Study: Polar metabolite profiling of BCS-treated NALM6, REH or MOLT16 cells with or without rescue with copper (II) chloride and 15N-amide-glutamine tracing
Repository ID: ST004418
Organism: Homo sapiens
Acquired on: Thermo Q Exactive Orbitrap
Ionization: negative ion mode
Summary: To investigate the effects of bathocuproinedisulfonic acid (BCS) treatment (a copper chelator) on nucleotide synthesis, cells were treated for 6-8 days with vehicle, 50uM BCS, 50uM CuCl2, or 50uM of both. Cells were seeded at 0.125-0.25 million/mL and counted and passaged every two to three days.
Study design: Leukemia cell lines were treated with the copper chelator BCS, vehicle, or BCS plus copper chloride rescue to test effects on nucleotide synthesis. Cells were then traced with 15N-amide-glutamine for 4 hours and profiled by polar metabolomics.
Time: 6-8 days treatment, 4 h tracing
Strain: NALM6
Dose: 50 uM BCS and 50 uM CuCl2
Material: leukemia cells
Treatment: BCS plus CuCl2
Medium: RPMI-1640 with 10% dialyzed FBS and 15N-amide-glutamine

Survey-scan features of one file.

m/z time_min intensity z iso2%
94.981 0.75 3.9e6 - -
94.981 0.93 4.1e6 - -
94.981 1.51 4.0e6 - -
94.981 1.74 4.7e6 - -
283.265 1.77 4.7e6 1 3
226.019 1.79 4.7e7 - -
153.998 1.79 3.5e7 1 4
255.234 1.84 8.4e6 1 -
422.997 1.86 1.3e8 1 8
379.007 1.86 1.1e8 1 9
333.014 1.86 1.3e7 1 7
306.986 1.86 1.0e7 1 7
242.014 1.86 7.1e6 1 1
350.976 1.86 5.8e6 1 10
293.177 1.86 5.3e6 1 1
227.022 1.86 4.2e6 1 -
847.001 1.96 5.3e6 1 25
547.964 2.03 5.2e6 1 39
94.981 2.03 4.8e6 - -
155.987 2.43 9.5e6 1 33
135.058 2.45 1.3e8 1 -
237.052 2.45 6.8e6 1 -
121.042 2.45 6.1e6 1 -
165.068 2.45 5.9e6 1 -
646.987 2.45 3.7e6 1 14
149.037 2.45 3.7e6 1 -
161.037 2.45 3.4e6 1 -
121.001 2.60 3.7e6 - -
170.003 2.65 4.9e6 - -
178.993 2.70 5.0e7 1 4
148.995 2.70 3.2e7 1 5
259.031 2.70 2.5e7 2 -
193.009 2.70 1.5e7 1 4
222.983 2.70 1.3e7 1 4
446.972 2.70 1.2e7 1 7
169.993 2.70 8.2e6 1 23
121.001 2.70 6.5e6 1 4
150.003 2.70 5.2e6 1 -
94.981 2.72 4.8e6 - -
121.001 3.10 4.5e6 - -
222.983 3.17 9.5e6 - -
94.981 3.19 5.2e6 - -
121.001 3.24 4.3e6 - -
410.961 3.29 1.3e7 1 9
319.970 3.34 3.5e6 1 -
458.910 3.42 1.9e7 - -
94.981 3.47 4.7e6 - -
111.010 3.54 4.1e6 1 -
129.021 3.56 3.0e7 1 -
135.058 3.56 5.7e6 - -
101.025 3.56 3.5e6 1 -
106.042 3.56 3.1e6 - -
365.975 3.59 1.1e7 1 9
99.009 3.61 3.2e6 - -
94.981 3.64 4.6e6 - -
338.958 3.66 1.3e7 - -
292.965 3.66 1.3e7 - -
124.996 3.66 4.7e6 - -
142.965 3.66 4.4e6 1 -
135.058 3.66 4.1e6 - -
228.952 3.73 1.5e7 - -
126.970 3.73 1.4e7 - -
153.994 3.73 5.2e6 - -
426.938 3.75 2.1e8 1 12
184.962 3.76 7.1e7 1 10
94.981 3.76 5.0e6 - -
122.993 3.81 2.5e7 - -
382.948 3.86 3.9e6 - -
153.994 3.88 6.2e6 - -
790.938 3.90 1.4e8 1 23
154.965 3.90 3.6e7 - -
822.911 3.90 1.0e7 1 -
153.994 3.98 8.0e6 - -
258.091 4.00 6.2e6 1 -
156.960 4.00 3.5e6 - -
87.885 4.00 3.1e6 - -
124.000 4.02 4.6e6 - -
167.006 4.02 3.5e6 - -
153.994 4.10 1.0e7 - -
87.885 4.10 6.4e6 - -
156.960 4.10 3.2e6 - -
155.968 4.10 3.2e6 - -
428.933 4.15 1.6e7 1 -
338.958 4.15 8.2e6 - -
124.000 4.15 6.0e6 - -
395.172 4.15 4.0e6 - -
197.482 4.19 3.5e6 - -
153.994 4.22 1.1e7 - -
154.986 4.22 9.8e6 - -
110.993 4.27 5.6e7 - -
790.939 4.29 3.3e8 1 22
87.885 4.29 1.5e7 - -
822.911 4.29 6.6e6 - -
106.997 4.29 6.0e6 - -
87.884 4.29 5.5e6 - -
277.996 4.29 4.8e6 - -
321.985 4.29 3.3e6 - -
395.168 4.29 3.2e6 - -
258.088 4.36 4.8e6 1 -
153.994 4.39 1.1e7 - -
